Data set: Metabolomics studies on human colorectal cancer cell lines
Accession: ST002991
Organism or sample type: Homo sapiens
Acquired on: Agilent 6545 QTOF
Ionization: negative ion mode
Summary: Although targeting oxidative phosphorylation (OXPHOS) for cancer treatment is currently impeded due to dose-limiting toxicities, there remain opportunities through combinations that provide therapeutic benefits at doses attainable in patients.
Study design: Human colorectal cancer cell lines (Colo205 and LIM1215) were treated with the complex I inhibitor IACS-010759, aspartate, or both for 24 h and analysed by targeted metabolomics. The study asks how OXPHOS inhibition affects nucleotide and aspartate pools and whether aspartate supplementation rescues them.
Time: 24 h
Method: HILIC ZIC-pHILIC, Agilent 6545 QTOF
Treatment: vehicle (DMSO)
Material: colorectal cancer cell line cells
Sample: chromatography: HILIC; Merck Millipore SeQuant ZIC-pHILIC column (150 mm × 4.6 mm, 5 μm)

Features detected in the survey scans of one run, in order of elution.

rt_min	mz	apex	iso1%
24.24	1037.927	3.9e3	-
24.24	242.979	2.4e3	-
24.25	118.929	4.4e3	-
24.25	302.928	2.5e3	-
24.25	270.908	2.2e3	-
24.27	114.934	6.9e3	-
24.27	350.881	5.8e3	-
24.30	177.912	3.8e3	-
24.31	120.053	4.6e3	-
24.33	174.901	2.9e3	-
24.34	1116.905	2.3e3	-
24.35	164.999	2.2e3	-
24.36	197.906	2.5e3	-
24.36	189.030	2.0e3	-
24.42	352.857	2.3e3	-
24.42	435.105	2.3e3	35
24.43	177.896	7.1e3	-
24.43	313.951	2.6e3	-
24.44	956.004	3.0e3	-
24.47	156.960	2.5e3	-
24.48	352.861	2.3e3	-
24.51	310.907	3.3e3	-
24.52	174.971	3.7e3	-
24.54	270.908	1.9e3	-
24.56	199.952	2.1e3	-
24.58	112.951	2.6e3	-
24.60	198.970	7.2e3	-
24.61	418.098	2.1e3	-
24.63	78.977	2.5e3	-
24.63	352.097	2.5e3	-
24.64	112.937	4.9e3	-
24.65	485.904	2.4e3	-
24.69	326.031	2.8e3	-
24.70	376.858	2.3e3	-
24.75	163.988	2.5e3	-
24.75	352.097	2.3e3	-
24.75	225.004	2.0e3	-
24.77	86.012	2.0e3	-
24.78	335.040	1.9e3	-
24.79	257.925	2.7e3	-
24.79	147.029	2.2e3	-
24.80	156.949	1.8e3	-
24.81	416.087	3.3e3	-
24.82	352.868	1.8e3	-
24.83	466.892	3.2e3	-
24.84	198.969	7.3e3	-
24.86	242.978	2.6e3	-
24.89	485.902	5.6e3	-
24.89	329.092	1.9e3	-
24.89	224.020	1.9e3	-
24.90	189.033	2.7e3	-
24.90	156.945	2.4e3	-
24.90	197.972	2.3e3	-
24.90	139.001	1.9e3	-
24.90	156.959	1.8e3	-
24.92	190.031	4.9e3	-
24.92	174.960	2.8e3	-
24.92	426.078	2.5e3	-
24.92	603.985	2.2e3	-
24.93	390.889	2.6e3	-
24.93	347.103	2.5e3	-
24.93	334.544	1.9e3	-
24.95	418.075	4.4e3	-
24.95	409.922	2.0e3	-
24.96	177.912	2.3e3	-
24.97	146.040	3.5e3	-
24.97	100.947	1.9e3	-
24.98	335.041	1.9e3	-
25.00	197.963	3.0e3	-
25.00	241.964	2.5e3	-
25.01	326.030	2.5e3	-
25.01	178.910	2.0e3	-
25.04	314.886	2.3e3	-
25.04	342.024	2.1e3	-
25.05	257.924	2.5e3	-
25.05	189.035	2.4e3	-
25.06	466.891	3.3e3	-
25.07	96.977	5.7e3	-
25.08	242.978	2.5e3	-
25.08	409.923	2.3e3	-
25.09	426.079	2.0e3	-
25.11	177.913	1.8e3	-
25.14	417.095	8.4e3	-
25.14	177.897	2.6e3	-
25.15	334.543	2.0e3	-
25.16	145.113	2.4e3	-
25.17	238.127	1.9e3	-
25.17	164.999	1.8e3	-
25.18	145.098	4.3e3	18
25.18	78.978	2.0e3	-
25.20	196.920	4.4e3	-
25.23	120.988	4.5e3	-
25.23	250.966	3.1e3	-
25.24	156.945	2.1e3	-
25.25	426.077	2.3e3	48
25.25	335.036	2.2e3	-
25.25	418.097	2.1e3	-
25.26	137.987	1.9e3	-
25.30	189.031	2.8e3	-
25.31	242.961	4.5e3	-
25.31	257.924	2.1e3	-
25.31	302.932	2.0e3	-
25.33	330.923	3.3e3	-
25.33	310.935	2.7e3	-
25.34	588.878	2.3e3	-
25.34	178.908	2.2e3	-
25.35	197.959	3.1e3	-
25.35	510.901	2.3e3	31
25.35	564.882	1.8e3	-
25.36	120.973	5.4e3	-
25.36	78.977	2.1e3	-
25.37	249.994	6.9e3	-
25.37	250.947	6.8e3	-
25.39	326.031	2.6e3	-
25.42	197.963	2.8e3	-
25.43	411.112	2.1e3	-
25.44	436.109	4.2e3	-
25.45	335.045	1.9e3	-
25.46	344.061	2.9e3	-
25.46	118.936	1.9e3	-
25.49	174.960	3.0e3	-
25.50	563.882	2.1e3	-
25.51	302.928	2.0e3	-
25.53	510.899	2.9e3	-
25.55	253.038	2.0e3	-
25.55	139.002	1.8e3	-
25.57	466.892	4.2e3	-
25.57	410.899	3.4e3	-
25.57	165.037	2.2e3	-
25.58	389.913	2.6e3	-
25.58	197.966	2.5e3	-
25.58	956.970	1.8e3	-
25.59	468.866	2.1e3	-
25.60	370.884	2.4e3	-
25.61	196.908	5.7e3	-
25.61	178.909	1.9e3	-
25.62	273.884	5.1e3	-
25.63	242.978	2.4e3	-
25.64	310.935	3.1e3	-
25.64	434.098	2.9e3	-
25.66	238.129	2.0e3	-
25.66	302.929	2.0e3	-
25.67	466.893	5.0e3	-
25.68	350.860	2.9e3	-
25.68	174.955	2.6e3	-
25.69	197.972	2.2e3	-
25.70	390.911	2.0e3	-
25.70	335.040	1.9e3	-
25.73	486.901	7.7e3	-
25.75	78.978	2.1e3	-
25.77	510.900	3.5e3	-
25.78	310.914	5.8e3	-
25.78	174.959	2.4e3	-
25.80	177.898	2.1e3	-
25.80	390.911	2.0e3	-
25.81	197.958	3.7e3	-
25.81	652.082	1.8e3	-
25.82	191.036	5.3e3	-
25.82	390.889	4.0e3	-
25.84	329.924	3.8e3	-
25.84	302.935	2.5e3	-
25.84	564.882	2.5e3	-
25.84	242.979	2.2e3	-
25.85	389.913	2.8e3	-
25.85	268.010	2.6e3	-
25.85	418.098	2.2e3	-
25.86	563.883	2.8e3	-
25.87	510.900	3.4e3	-
25.87	666.856	2.0e3	-
25.88	174.957	2.8e3	-
25.89	330.923	3.4e3	-
25.90	376.858	2.0e3	-
25.91	329.945	2.1e3	-
25.93	273.904	2.3e3	-
25.97	302.929	2.1e3	-
25.98	197.958	3.2e3	-
25.98	111.009	2.5e3	-
26.01	253.018	5.0e3	-
26.01	330.924	3.4e3	-
26.02	588.878	4.5e3	-
26.02	389.913	2.7e3	-
26.02	411.111	2.6e3	-
26.04	511.900	1.9e3	-
26.06	509.878	2.5e3	-
26.06	432.896	2.4e3	-
26.06	352.871	1.8e3	-
26.07	436.109	4.6e3	24
26.10	78.978	2.3e3	-
26.11	173.974	2.3e3	-
26.13	165.036	2.6e3	-
26.14	492.863	2.7e3	-
26.14	467.892	2.2e3	-
26.16	510.875	7.7e3	35
26.16	173.104	4.4e3	-
26.17	208.042	3.1e3	-
26.17	274.912	3.0e3	-
26.17	451.077	2.2e3	-
26.17	121.043	2.0e3	-
26.19	197.962	3.4e3	-
26.19	589.879	2.3e3	-
26.19	257.925	2.3e3	-
26.19	79.958	1.9e3	-
26.19	603.983	1.9e3	-
26.20	565.851	1.8e3	-
26.21	512.873	2.3e3	-
26.22	334.859	2.1e3	-
26.23	390.911	2.6e3	-
26.25	173.120	2.0e3	-
26.25	302.932	1.9e3	-
26.26	566.847	2.0e3	-
26.26	418.099	2.0e3	-
26.29	336.898	4.2e3	-
26.29	240.143	1.8e3	-
26.30	198.969	7.4e3	-
26.30	389.890	6.1e3	-
26.30	510.900	3.8e3	-
26.30	233.925	1.9e3	-
26.33	466.892	7.0e3	-
26.33	426.078	3.2e3	-
26.33	326.029	2.2e3	-
26.34	570.867	1.8e3	-
26.35	242.980	2.1e3	-
26.37	242.961	4.6e3	-
26.38	590.851	4.0e3	37
26.38	121.029	3.3e3	-
26.38	426.081	2.5e3	-
26.40	257.923	2.0e3	-
26.41	389.913	3.3e3	-
26.42	335.042	3.0e3	-
26.43	96.960	6.6e3	-
26.43	589.879	2.6e3	-
26.43	606.861	1.8e3	-
26.44	252.998	5.5e3	19
26.44	335.037	2.6e3	-
26.44	273.886	2.1e3	-
26.46	251.030	2.7e3	-
26.49	488.875	3.1e3	-
26.50	196.906	3.1e3	-
26.51	197.958	3.1e3	-
26.51	197.973	2.4e3	-
26.52	437.088	1.9e3	-
26.53	174.959	2.4e3	-
26.53	242.979	2.3e3	-
26.53	426.579	2.2e3	-
26.55	165.018	3.9e3	-
26.56	436.109	5.0e3	-
26.56	334.547	2.0e3	-
26.56	603.986	1.9e3	-
26.58	120.054	3.9e3	-
26.59	95.993	3.7e3	-
26.59	667.828	3.1e3	-
26.59	426.099	1.9e3	-
26.60	466.893	7.0e3	-
26.60	587.855	3.1e3	-
26.60	352.872	1.9e3	-
26.61	344.062	3.0e3	-
26.61	546.843	2.1e3	-
26.61	233.038	2.0e3	-
26.63	544.869	2.9e3	-
26.64	640.859	3.3e3	-
26.65	512.873	2.1e3	-
26.66	434.122	2.3e3	-
26.67	390.911	2.5e3	-
26.68	412.091	2.9e3	-
26.68	336.920	2.8e3	-
26.69	648.818	3.3e3	-
26.72	268.012	2.0e3	-
26.73	330.922	2.8e3	-
26.73	335.043	2.6e3	-
26.73	174.971	1.9e3	-
26.74	326.033	3.7e3	-
26.74	197.963	3.0e3	-
26.74	344.062	2.9e3	-
26.74	589.876	2.6e3	-
26.74	196.910	2.2e3	-
26.76	257.925	2.5e3	-
26.77	468.889	2.1e3	-
26.77	234.922	2.0e3	-
26.77	238.146	1.9e3	-
26.78	208.025	5.5e3	-
26.78	666.829	5.3e3	-
26.82	589.851	5.0e3	-
26.84	335.037	2.7e3	-
26.84	413.099	2.2e3	-
26.85	436.109	4.6e3	-
26.85	570.841	4.2e3	-
26.88	311.912	1.9e3	-
26.91	389.913	3.1e3	-
26.91	640.859	3.1e3	-
26.91	336.919	2.8e3	30
26.92	390.912	2.4e3	-
26.94	603.985	2.0e3	-
26.95	342.046	2.1e3	-
26.96	164.051	3.9e3	-
26.99	589.878	2.5e3	-
26.99	570.869	1.9e3	-
27.00	326.030	2.8e3	-
27.01	434.122	2.5e3	-
27.01	242.980	2.3e3	-
27.01	418.097	2.3e3	-
27.01	250.969	1.9e3	-
27.02	96.990	3.3e3	-
27.02	156.945	2.5e3	-
27.04	198.968	7.1e3	-
27.05	466.891	6.9e3	-
27.05	155.962	2.0e3	-
27.08	344.062	3.1e3	-
27.09	640.858	3.7e3	-
27.09	249.994	3.2e3	-
27.09	544.869	2.6e3	-
27.10	390.909	2.7e3	-
27.10	196.909	2.6e3	-
27.10	391.092	2.3e3	-
27.11	165.036	2.5e3	-
27.11	90.972	2.1e3	-
27.11	668.826	2.1e3	-
27.13	251.033	3.1e3	-
27.13	467.891	2.3e3	-
27.13	144.060	1.9e3	-
27.14	451.077	2.5e3	-
27.14	139.004	1.9e3	-
27.15	302.929	2.4e3	-
27.18	197.957	3.2e3	-
27.18	434.124	2.4e3	-
27.18	268.009	2.3e3	-
27.18	139.999	2.1e3	-
27.19	412.112	2.2e3	-
27.21	232.942	7.3e3	-
27.21	426.082	3.6e3	-
27.22	410.900	3.8e3	-
27.23	642.830	3.2e3	-
27.23	241.964	2.3e3	-
27.25	335.041	4.2e3	-
27.25	326.032	2.5e3	-
27.25	174.972	2.3e3	-
27.25	118.918	2.3e3	-
27.25	329.092	2.3e3	-
27.26	466.892	7.7e3	-
27.26	434.098	5.5e3	-
27.26	426.100	3.1e3	-
27.26	121.043	2.0e3	-
27.26	197.973	2.0e3	-
27.26	641.861	1.9e3	-
27.27	545.844	2.3e3	-
27.31	566.848	2.2e3	-
27.32	251.031	2.7e3	-
27.32	410.924	2.1e3	-
27.34	510.900	2.9e3	-
27.34	622.820	2.4e3	-
27.34	156.949	2.4e3	-
27.35	198.970	6.9e3	-
27.37	274.893	5.8e3	-
27.37	412.114	2.7e3	-
27.38	640.832	7.7e3	-
27.38	174.956	3.5e3	-
27.38	274.912	2.9e3	-
27.39	544.871	3.0e3	-
27.40	544.844	6.0e3	-
27.40	565.854	2.9e3	-
27.41	487.878	5.3e3	-
27.43	164.035	7.9e3	-
27.43	641.831	3.3e3	-
27.43	344.061	2.9e3	-
27.44	197.958	3.4e3	-
27.44	189.047	1.8e3	-
27.44	196.911	1.8e3	-
27.45	468.867	3.8e3	-
27.45	352.871	2.2e3	-
27.46	303.545	2.2e3	-
27.47	344.041	6.1e3	27
27.47	233.944	2.1e3	-
27.47	468.890	1.9e3	-
27.47	570.864	1.8e3	-
27.48	409.901	7.5e3	-
27.48	258.940	4.2e3	-
27.48	370.881	3.7e3	-
27.48	147.029	2.7e3	-
27.48	342.024	2.6e3	-
27.48	268.009	2.5e3	-
27.48	224.020	2.2e3	-
27.49	335.040	3.6e3	-
27.49	347.102	3.3e3	-
27.49	416.087	1.9e3	-
27.49	334.565	1.9e3	-
27.50	390.890	5.4e3	-
27.50	426.078	4.6e3	55
27.50	326.031	3.1e3	-
27.52	198.970	6.8e3	-
27.52	174.955	4.0e3	-
27.53	389.913	3.3e3	-
27.53	718.808	2.4e3	-
27.54	426.101	2.9e3	40
27.54	391.092	2.5e3	35
27.54	174.971	2.3e3	-
27.54	418.098	2.3e3	-
27.54	492.861	1.9e3	-
27.55	197.961	3.4e3	-
27.55	249.993	2.7e3	-
27.56	96.991	3.2e3	-
27.58	467.891	2.4e3	-
